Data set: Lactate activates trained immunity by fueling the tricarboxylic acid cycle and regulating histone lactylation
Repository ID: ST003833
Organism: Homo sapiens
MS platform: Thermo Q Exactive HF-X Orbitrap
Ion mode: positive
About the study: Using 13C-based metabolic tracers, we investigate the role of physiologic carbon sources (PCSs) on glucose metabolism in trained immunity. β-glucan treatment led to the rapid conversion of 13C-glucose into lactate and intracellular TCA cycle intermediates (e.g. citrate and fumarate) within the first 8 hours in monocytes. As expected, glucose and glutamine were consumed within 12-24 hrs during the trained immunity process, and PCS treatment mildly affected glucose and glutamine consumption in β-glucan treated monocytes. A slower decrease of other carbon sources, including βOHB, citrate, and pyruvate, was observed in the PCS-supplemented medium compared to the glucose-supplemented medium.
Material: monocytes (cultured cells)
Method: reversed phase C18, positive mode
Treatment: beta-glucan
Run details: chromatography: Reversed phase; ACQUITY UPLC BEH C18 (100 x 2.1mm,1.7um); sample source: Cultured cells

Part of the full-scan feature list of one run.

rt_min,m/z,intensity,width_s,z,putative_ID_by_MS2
9.22,680.3159,7.6e5,9,1,
9.22,796.5855,3.7e5,21,-,C45H83NO8P+
9.22,746.6059,3.4e5,27,1,
9.22,834.6003,2.8e5,26,1,C48H84NO8P [M+H]+
9.27,688.3445,9.9e5,10,1,
9.27,1037.6558,8.7e5,6,1,
9.31,658.3338,9.8e6,7,1,
9.31,654.3393,2.7e6,7,1,
9.31,676.3206,2.0e5,10,1,
9.34,857.9405,5.4e5,6,2,
9.34,849.9540,2.8e5,7,-,
9.37,1027.5769,3.4e6,9,1,
9.37,1003.5769,1.4e6,7,1,
9.37,1049.6548,6.7e5,9,-,
9.37,1025.6556,5.0e5,5,1,
9.37,866.9637,3.2e5,5,2,
9.40,1039.6701,3.7e7,6,1,
9.40,1045.6232,4.0e6,9,1,
9.40,997.6242,3.6e6,9,1,
9.40,1021.6246,3.6e6,7,1,
9.40,644.4933,7.1e5,7,1,
9.40,1019.6076,6.5e5,7,-,
9.40,955.5763,6.5e5,13,1,
9.40,979.5767,6.1e5,5,1,
9.40,1043.6055,5.5e5,9,1,
9.40,688.5188,5.4e5,7,1,
9.40,818.9649,4.3e5,9,2,
9.40,1001.6561,4.0e5,11,-,
9.40,831.4663,3.8e5,5,2,
9.40,842.9645,3.2e5,9,2,
9.40,708.4069,3.0e5,7,1,
9.40,732.5455,2.9e5,9,1,
9.40,820.4655,2.9e5,7,-,
9.40,807.4667,2.1e5,9,2,
9.43,692.4120,3.0e5,16,1,
9.46,1015.6717,1.1e6,7,1,
9.46,652.3817,4.9e5,7,1,C31H59NO11P+
9.46,1037.6544,2.4e5,7,1,
9.49,796.6200,4.5e5,13,1,
9.49,660.3504,4.2e5,9,1,
